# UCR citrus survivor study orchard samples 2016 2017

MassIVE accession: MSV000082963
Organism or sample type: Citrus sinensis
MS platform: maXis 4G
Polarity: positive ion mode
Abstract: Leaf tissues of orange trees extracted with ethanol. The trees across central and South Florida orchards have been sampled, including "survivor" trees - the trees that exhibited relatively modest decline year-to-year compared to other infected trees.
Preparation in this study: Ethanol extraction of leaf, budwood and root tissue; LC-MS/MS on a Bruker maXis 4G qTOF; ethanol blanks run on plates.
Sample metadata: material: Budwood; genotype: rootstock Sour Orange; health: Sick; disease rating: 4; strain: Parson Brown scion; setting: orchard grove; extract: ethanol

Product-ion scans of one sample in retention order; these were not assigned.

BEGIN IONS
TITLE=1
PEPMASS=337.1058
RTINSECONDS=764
337.102 999
156.140 146
288.862 112
321.303 108
125.028 95
95.065 90
167.068 90
160.983 86
191.894 86
270.887 86
107.964 82
245.124 73
332.160 73
214.131 60
END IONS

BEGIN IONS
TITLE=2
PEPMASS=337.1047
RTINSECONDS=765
337.103 999
198.090 100
200.981 100
316.139 97
199.117 79
234.063 76
198.789 73
335.186 73
135.081 70
186.980 70
331.874 70
250.998 67
232.863 61
111.115 52
END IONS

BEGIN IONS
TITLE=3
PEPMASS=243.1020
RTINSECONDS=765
243.104 999
189.060 401
131.046 230
238.880 191
187.065 186
229.900 176
187.042 171
200.125 162
225.186 162
213.060 157
227.071 147
175.960 137
211.080 137
119.060 132
END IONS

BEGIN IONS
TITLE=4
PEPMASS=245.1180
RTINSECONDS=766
245.120 999
189.056 287
187.040 162
101.062 130
149.070 120
124.087 116
116.971 111
188.093 106
196.052 106
171.949 102
217.108 102
238.878 102
205.023 97
205.121 92
END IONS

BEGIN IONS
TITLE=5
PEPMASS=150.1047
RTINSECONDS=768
150.105 999
124.083 130
111.019 113
END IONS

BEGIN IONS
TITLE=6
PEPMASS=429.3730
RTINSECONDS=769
429.377 999
165.090 509
233.157 240
135.080 162
205.115 148
378.209 148
354.662 139
388.234 139
418.118 134
90.979 130
181.056 130
337.332 130
177.086 120
187.122 120
END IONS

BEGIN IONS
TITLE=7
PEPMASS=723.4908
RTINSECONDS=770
595.469 999
721.483 979
723.488 969
597.488 632
596.475 545
149.000 382
599.500 339
601.525 278
573.495 163
575.516 148
183.039 141
335.251 126
600.510 111
576.517 109
END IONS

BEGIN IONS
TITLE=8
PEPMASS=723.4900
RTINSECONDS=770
595.474 999
723.497 843
148.997 525
721.477 453
596.474 420
597.480 406
575.497 269
598.483 217
183.040 179
601.511 175
599.508 157
335.261 105
600.498 105
190.898 87
END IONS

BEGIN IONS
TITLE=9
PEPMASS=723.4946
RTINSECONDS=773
723.494 999
595.476 992
148.998 477
596.478 471
721.478 424
597.494 302
601.522 235
598.488 144
261.222 129
599.494 117
576.508 87
461.273 74
335.262 73
575.503 62
END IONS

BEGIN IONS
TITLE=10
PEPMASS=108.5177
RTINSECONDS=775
101.015 999
98.017 972
97.011 864
81.070 540
END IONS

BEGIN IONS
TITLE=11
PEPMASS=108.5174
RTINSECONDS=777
108.520 999
99.761 581
89.007 472
99.633 381
81.042 345
100.715 345
99.780 254
END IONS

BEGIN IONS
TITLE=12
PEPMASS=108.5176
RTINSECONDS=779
98.011 999
END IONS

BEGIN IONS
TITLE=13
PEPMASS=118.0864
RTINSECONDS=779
118.087 999
112.952 46
END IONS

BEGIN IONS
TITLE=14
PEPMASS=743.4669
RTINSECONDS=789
743.464 999
148.997 245
617.449 199
337.273 156
597.476 121
618.449 118
601.531 117
595.484 101
306.280 92
465.242 72
602.516 63
596.475 62
339.290 52
336.278 45
END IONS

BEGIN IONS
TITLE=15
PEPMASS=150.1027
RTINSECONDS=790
82.942 999
133.929 964
124.090 793
END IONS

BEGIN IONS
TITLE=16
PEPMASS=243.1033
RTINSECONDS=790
243.104 999
189.055 494
203.141 216
201.091 206
128.119 160
160.988 149
227.094 144
173.058 139
117.962 134
153.067 134
210.877 134
219.895 134
85.099 129
202.866 124
END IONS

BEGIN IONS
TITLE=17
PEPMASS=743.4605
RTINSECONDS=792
743.461 999
617.460 264
148.997 251
601.516 150
306.282 135
618.456 124
595.479 119
597.494 87
596.475 83
602.517 74
465.240 70
308.289 67
599.521 64
190.900 51
END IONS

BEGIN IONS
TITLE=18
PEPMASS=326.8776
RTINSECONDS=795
261.897 999
279.901 725
286.909 605
158.964 506
263.889 443
245.884 394
271.092 373
116.973 366
311.130 366
238.868 324
192.871 303
90.976 295
281.899 281
235.896 239
END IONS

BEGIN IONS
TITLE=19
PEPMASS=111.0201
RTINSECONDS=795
106.014 999
97.009 769
88.005 728
98.008 354
111.020 342
109.019 301
100.014 169
99.011 132
101.010 73
92.006 59
79.001 53
86.059 53
93.003 49
108.899 28
END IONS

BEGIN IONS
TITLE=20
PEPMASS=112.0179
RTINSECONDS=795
97.009 999
106.016 480
89.002 326
88.005 316
107.013 253
98.007 188
100.014 88
109.009 82
89.999 79
102.912 50
79.996 43
108.942 32
101.021 29
99.005 24
END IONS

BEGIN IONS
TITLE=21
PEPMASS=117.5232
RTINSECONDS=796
116.971 999
117.066 437
117.111 218
117.959 201
116.069 134
END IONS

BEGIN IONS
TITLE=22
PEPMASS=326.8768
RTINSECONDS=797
261.895 999
279.901 477
240.080 305
263.895 285
281.897 246
217.900 236
222.868 231
285.111 212
233.896 197
158.962 182
262.909 177
286.121 177
325.346 167
243.878 162
END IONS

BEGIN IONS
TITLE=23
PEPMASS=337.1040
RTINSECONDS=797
337.105 999
121.030 130
276.917 130
254.838 126
279.172 126
272.840 109
289.952 109
244.937 97
167.145 88
230.878 71
238.115 67
335.274 67
291.855 55
248.886 50
END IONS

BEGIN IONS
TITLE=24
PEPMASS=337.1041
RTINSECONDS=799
337.104 999
317.953 143
296.292 95
294.906 79
264.068 76
297.854 76
127.149 70
298.865 63
306.874 63
331.894 63
277.136 60
251.085 57
156.138 35
END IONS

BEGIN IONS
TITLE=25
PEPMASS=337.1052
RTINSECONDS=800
337.104 999
175.954 125
221.225 121
187.008 117
329.069 101
237.019 94
321.321 82
200.078 74
248.860 70
151.063 66
212.125 66
331.875 66
190.902 59
294.934 47
END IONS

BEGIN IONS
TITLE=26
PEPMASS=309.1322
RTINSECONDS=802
309.131 999
140.080 147
286.891 125
140.904 108
142.121 108
307.184 95
175.903 91
240.976 78
267.889 48
282.838 48
END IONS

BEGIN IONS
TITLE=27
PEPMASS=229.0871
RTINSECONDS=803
229.088 999
213.051 135
175.030 101
163.973 86
154.129 72
148.087 70
205.992 70
214.020 68
187.034 63
202.093 63
169.058 61
159.094 59
188.893 56
174.080 52
END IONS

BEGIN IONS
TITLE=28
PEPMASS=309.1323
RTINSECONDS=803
309.130 999
205.036 154
80.940 133
238.891 129
138.906 117
199.100 104
249.256 100
251.100 100
241.124 96
117.089 87
199.986 83
253.950 83
191.932 71
266.084 71
END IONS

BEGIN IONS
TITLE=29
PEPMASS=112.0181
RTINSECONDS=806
97.009 999
106.015 866
109.021 446
98.009 332
89.001 203
88.004 171
107.012 168
100.013 158
110.016 99
108.958 90
94.003 48
80.000 47
101.006 47
108.987 47
END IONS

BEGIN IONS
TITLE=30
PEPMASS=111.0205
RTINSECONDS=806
106.015 999
97.010 994
88.005 534
98.009 206
107.014 199
109.019 162
100.015 147
89.004 114
105.015 107
111.021 107
101.011 82
78.999 80
93.047 75
97.098 70
END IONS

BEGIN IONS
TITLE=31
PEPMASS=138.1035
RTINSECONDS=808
138.104 999
124.083 89
109.077 66
116.973 66
133.963 66
118.975 43
END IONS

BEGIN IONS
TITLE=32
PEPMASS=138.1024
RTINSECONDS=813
138.104 999
96.082 138
98.059 123
121.077 120
124.039 120
97.076 116
80.946 97
82.063 49
END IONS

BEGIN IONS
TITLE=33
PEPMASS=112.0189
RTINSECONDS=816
97.009 999
106.015 863
98.006 375
88.006 269
107.013 253
100.014 197
109.017 107
110.018 91
78.999 69
105.853 59
107.137 59
109.001 59
99.005 57
96.961 55
END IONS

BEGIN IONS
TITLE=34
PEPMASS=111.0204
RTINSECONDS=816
97.009 999
106.015 746
98.008 375
88.004 320
109.020 266
107.014 87
102.948 71
102.860 67
101.011 58
111.020 51
94.066 44
101.026 38
END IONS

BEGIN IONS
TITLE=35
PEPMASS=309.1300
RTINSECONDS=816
309.130 999
82.946 130
178.157 77
90.975 74
262.091 74
268.140 74
155.957 62
226.956 62
127.085 59
168.983 56
228.129 56
257.987 56
158.913 53
220.008 50
END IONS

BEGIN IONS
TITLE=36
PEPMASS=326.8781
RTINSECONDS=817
158.965 999
90.976 913
261.896 584
279.900 368
271.097 264
263.890 238
281.891 212
285.115 212
251.913 203
305.910 160
262.913 147
280.913 138
297.114 138
325.157 138
END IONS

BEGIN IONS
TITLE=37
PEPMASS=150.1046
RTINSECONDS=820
80.947 999
82.946 565
123.090 547
132.098 453
109.037 377
133.076 377
134.083 358
132.083 339
END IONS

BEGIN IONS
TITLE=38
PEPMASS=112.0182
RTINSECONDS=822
97.010 999
106.015 452
88.004 447
98.008 414
107.014 182
110.016 135
109.019 77
101.008 45
100.013 43
102.011 41
89.000 38
END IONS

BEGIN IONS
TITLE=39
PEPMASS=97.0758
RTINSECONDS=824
97.076 999
96.044 120
96.957 97
97.037 51
END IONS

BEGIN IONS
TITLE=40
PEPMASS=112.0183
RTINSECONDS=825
106.014 999
97.011 829
98.007 628
88.004 607
89.002 396
109.017 289
107.011 280
108.009 131
90.002 101
110.018 57
99.030 46
97.107 41
99.975 41
101.008 39
END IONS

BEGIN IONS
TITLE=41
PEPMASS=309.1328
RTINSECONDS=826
309.132 999
106.950 214
240.970 133
307.180 105
123.034 98
125.135 91
307.310 91
90.977 81
80.945 70
125.085 70
140.909 70
142.896 67
158.964 63
185.869 63
END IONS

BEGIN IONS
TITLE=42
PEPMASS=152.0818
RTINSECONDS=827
152.086 999
82.943 542
134.072 252
111.091 224
107.083 205
134.060 187
111.142 149
END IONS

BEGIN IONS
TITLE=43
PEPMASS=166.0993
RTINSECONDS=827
166.099 999
124.086 420
149.086 176
83.055 132
125.083 124
149.070 120
148.085 112
151.085 112
148.051 104
81.042 72
123.079 68
END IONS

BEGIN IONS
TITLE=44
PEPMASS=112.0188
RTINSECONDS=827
106.016 999
97.010 952
107.012 537
98.008 388
109.018 373
100.014 305
88.001 209
89.003 108
79.003 83
101.008 79
112.018 79
110.013 67
99.028 36
END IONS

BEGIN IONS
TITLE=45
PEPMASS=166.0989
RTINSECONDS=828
166.098 999
124.086 607
80.949 305
122.079 151
125.076 148
124.060 120
149.073 86
148.086 76
139.988 72
END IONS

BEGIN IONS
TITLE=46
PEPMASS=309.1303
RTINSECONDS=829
309.132 999
80.948 165
82.944 165
265.153 123
156.101 112
283.943 105
172.969 95
212.239 91
158.960 88
268.960 84
252.090 81
107.966 74
307.150 74
282.888 70
END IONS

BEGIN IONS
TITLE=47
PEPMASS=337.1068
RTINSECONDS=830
337.107 999
193.115 159
335.183 147
237.022 119
254.167 119
254.064 112
80.948 103
298.071 100
288.153 94
146.939 78
335.077 78
151.071 75
158.968 75
140.069 72
END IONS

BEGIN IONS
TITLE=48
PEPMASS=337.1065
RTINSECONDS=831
337.102 999
269.960 162
107.966 125
82.944 104
319.242 104
335.223 104
227.985 100
162.902 96
294.153 96
295.129 92
132.985 87
184.891 87
201.166 83
244.851 83
END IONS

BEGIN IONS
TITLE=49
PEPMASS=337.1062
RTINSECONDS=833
337.107 999
167.925 154
258.030 120
90.973 115
278.228 115
208.911 110
93.035 106
226.932 101
194.059 96
193.060 91
261.985 86
335.063 53
END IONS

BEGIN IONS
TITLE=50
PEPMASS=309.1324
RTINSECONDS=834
309.133 999
99.082 115
267.102 112
80.946 109
262.865 109
97.102 92
140.069 92
279.884 92
307.145 86
226.064 82
242.927 82
268.166 82
307.111 82
294.164 79
END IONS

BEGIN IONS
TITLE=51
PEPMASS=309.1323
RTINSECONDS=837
309.131 999
90.975 192
184.899 116
156.138 98
307.191 89
307.217 89
227.099 86
175.907 82
107.967 79
148.049 79
158.963 79
138.903 67
221.167 61
280.076 61
END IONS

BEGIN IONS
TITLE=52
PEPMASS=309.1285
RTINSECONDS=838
309.131 999
184.891 201
79.968 150
307.134 142
140.895 134
228.882 126
242.845 126
261.010 118
268.302 103
307.100 103
307.168 103
90.975 95
189.034 95
207.079 95
END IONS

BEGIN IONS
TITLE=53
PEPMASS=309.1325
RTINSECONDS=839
309.132 999
90.976 258
184.896 87
240.973 77
269.862 72
270.145 72
264.157 66
248.179 61
136.094 59
196.089 59
251.009 56
251.976 56
266.071 56
158.968 51
END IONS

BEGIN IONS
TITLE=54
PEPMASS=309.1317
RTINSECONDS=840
309.130 999
90.977 255
190.900 193
242.934 184
91.891 170
244.067 134
82.946 125
266.081 125
230.110 116
183.066 112
262.854 112
174.015 107
238.953 107
232.113 103
END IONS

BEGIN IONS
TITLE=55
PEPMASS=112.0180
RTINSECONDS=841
97.010 999
98.007 726
106.017 547
107.012 478
88.002 290
100.010 267
109.017 185
89.005 114
78.999 111
112.015 88
103.067 78
108.009 52
100.959 39
END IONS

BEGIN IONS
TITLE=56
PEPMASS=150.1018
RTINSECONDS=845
150.104 999
80.947 397
124.086 187
133.074 155
91.055 113
110.069 105
82.934 101
82.946 97
123.093 97
109.075 70
END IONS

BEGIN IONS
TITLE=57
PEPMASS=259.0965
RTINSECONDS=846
90.975 999
259.099 992
243.065 208
189.052 178
205.052 168
231.060 141
229.048 134
202.095 121
80.949 101
244.040 84
201.141 77
206.058 77
231.090 70
201.077 67
END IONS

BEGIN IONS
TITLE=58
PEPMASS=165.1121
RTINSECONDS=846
165.110 999
82.064 181
124.089 170
148.088 94
83.061 87
125.071 80
142.066 76
125.041 69
149.074 65
123.096 62
END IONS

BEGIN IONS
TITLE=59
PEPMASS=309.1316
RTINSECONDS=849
309.134 999
185.894 144
90.977 105
262.152 90
307.247 81
170.093 75
80.948 69
193.955 66
249.912 60
268.278 60
160.971 57
307.192 54
285.109 51
259.197 48
END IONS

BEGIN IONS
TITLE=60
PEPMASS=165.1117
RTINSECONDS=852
165.113 999
124.087 423
148.085 283
125.081 193
123.093 163
147.088 93
83.058 70
97.078 67
141.061 63
110.082 60
107.949 57
134.957 47
END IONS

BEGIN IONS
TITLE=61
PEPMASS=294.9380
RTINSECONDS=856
90.977 999
158.964 444
226.953 302
212.118 184
161.985 175
115.965 159
293.119 151
201.106 147
107.959 139
270.955 130
146.935 110
253.073 110
254.965 106
211.839 102
END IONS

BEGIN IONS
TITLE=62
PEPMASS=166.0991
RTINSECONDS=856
148.090 999
124.089 817
149.087 545
108.009 530
141.067 515
83.060 454
109.059 409
125.089 272
END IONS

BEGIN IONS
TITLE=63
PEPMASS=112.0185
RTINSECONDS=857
97.008 999
98.007 590
107.014 484
106.014 459
109.020 275
110.018 231
88.005 203
106.996 125
78.992 122
89.006 100
97.082 78
97.121 75
88.023 72
102.954 72
END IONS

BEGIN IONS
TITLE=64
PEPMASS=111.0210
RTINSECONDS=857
97.010 999
106.015 473
98.005 319
111.021 267
107.014 237
100.013 188
88.005 177
78.999 109
96.011 79
END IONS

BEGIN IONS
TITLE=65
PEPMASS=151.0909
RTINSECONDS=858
151.093 999
124.085 331
82.946 236
119.070 223
110.058 189
94.065 122
133.076 122
78.036 115
108.900 101
108.925 94
END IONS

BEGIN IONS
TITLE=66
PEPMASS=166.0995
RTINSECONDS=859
166.101 999
124.084 640
80.949 307
125.088 255
139.130 189
149.082 163
137.109 144
END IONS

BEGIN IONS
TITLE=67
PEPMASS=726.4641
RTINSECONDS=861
685.436 999
686.440 409
723.491 139
687.443 91
724.495 55
148.997 47
597.485 24
601.528 23
END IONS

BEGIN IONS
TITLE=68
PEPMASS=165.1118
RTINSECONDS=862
165.110 999
125.081 357
124.086 136
120.957 111
121.090 103
83.058 78
115.960 78
131.055 78
162.105 71
85.034 61
149.075 50
END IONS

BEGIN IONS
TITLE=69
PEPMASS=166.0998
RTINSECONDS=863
166.098 999
124.087 478
149.080 121
148.083 114
83.058 104
125.090 80
82.946 70
150.092 68
80.951 47
125.073 44
125.109 34
137.964 34
END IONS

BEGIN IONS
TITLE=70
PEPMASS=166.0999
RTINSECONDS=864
166.098 999
124.087 194
125.087 108
148.086 75
126.082 69
110.076 67
164.075 61
144.007 56
125.066 53
149.111 49
150.078 49
84.041 44
143.862 44
163.856 44
END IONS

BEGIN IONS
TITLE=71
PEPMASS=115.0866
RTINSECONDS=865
115.086 999
92.948 197
END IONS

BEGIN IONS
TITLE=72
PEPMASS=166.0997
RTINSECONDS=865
166.100 999
124.087 289
125.082 134
98.919 89
149.080 83
122.095 70
138.107 64
140.104 64
148.087 61
148.866 56
83.057 53
END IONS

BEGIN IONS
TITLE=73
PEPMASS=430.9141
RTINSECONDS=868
226.951 999
158.962 558
294.939 303
90.976 292
428.229 215
429.327 153
161.026 139
429.258 117
180.082 109
318.826 106
403.995 98
294.870 95
121.106 91
190.904 91
END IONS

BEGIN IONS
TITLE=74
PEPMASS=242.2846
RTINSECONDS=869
242.288 999
90.978 227
184.889 227
85.101 150
107.964 129
213.059 101
174.939 91
202.106 91
175.952 87
224.284 87
220.875 84
176.082 80
189.053 77
199.218 73
END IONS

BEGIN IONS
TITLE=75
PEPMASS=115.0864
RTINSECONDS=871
115.086 999
110.956 75
END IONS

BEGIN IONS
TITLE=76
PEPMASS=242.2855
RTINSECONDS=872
242.287 999
186.997 139
183.100 131
192.080 131
182.209 122
158.963 114
203.066 110
161.065 105
202.071 105
150.067 101
187.086 101
107.967 97
199.084 97
99.116 93
END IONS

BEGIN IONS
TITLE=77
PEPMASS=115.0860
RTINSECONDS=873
115.087 999
90.998 132
92.947 112
74.937 63
END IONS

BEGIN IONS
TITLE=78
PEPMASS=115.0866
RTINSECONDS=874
115.086 999
114.092 296
115.049 107
114.069 88
114.027 68
END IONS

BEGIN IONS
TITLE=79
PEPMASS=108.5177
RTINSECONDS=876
108.082 999
107.058 174
END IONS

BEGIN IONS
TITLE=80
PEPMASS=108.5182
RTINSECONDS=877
80.940 999
98.947 666
END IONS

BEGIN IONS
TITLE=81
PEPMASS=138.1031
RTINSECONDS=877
138.104 999
123.080 59
96.083 50
109.079 50
119.058 50
118.961 31
END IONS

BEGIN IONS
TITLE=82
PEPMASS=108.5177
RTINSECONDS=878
98.015 999
106.015 438
97.980 424
97.029 328
96.010 287
97.056 287
84.946 260
END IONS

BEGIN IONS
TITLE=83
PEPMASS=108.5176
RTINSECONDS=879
98.014 999
87.004 200
105.016 133
97.007 128
96.005 100
100.011 70
89.008 65
79.000 63
88.005 57
95.965 57
95.015 56
82.995 54
86.007 52
96.958 48
END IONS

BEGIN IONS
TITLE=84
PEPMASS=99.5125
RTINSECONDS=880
97.010 999
88.005 316
98.007 214
96.009 134
87.005 118
89.003 89
92.950 43
74.937 41
90.948 35
97.031 34
78.999 23
87.045 21
END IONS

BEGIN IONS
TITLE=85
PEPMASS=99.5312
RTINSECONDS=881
97.009 999
87.004 701
88.005 668
96.010 478
97.028 180
98.007 165
88.023 99
90.944 91
74.937 86
86.981 64
92.948 63
78.998 60
79.016 60
83.998 50
END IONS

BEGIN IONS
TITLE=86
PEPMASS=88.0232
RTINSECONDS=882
88.024 999
77.999 866
86.004 799
END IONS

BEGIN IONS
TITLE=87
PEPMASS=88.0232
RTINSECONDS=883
87.004 999
88.475 52
86.958 25
END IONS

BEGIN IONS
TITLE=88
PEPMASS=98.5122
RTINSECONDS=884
87.004 999
96.009 819
97.008 153
77.999 65
90.947 56
79.016 49
77.091 33
86.006 31
88.021 25
87.058 24
74.933 21
END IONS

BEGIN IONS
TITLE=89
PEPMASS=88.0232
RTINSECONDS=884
77.999 999
86.007 801
86.028 315
END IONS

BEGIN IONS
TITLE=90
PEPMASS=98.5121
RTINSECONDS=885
96.010 999
87.004 919
78.001 90
97.008 82
90.948 64
95.014 39
88.008 34
90.008 24
87.044 21
END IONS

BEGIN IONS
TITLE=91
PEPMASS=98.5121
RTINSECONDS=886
87.004 999
96.010 939
90.947 58
95.011 30
86.009 26
END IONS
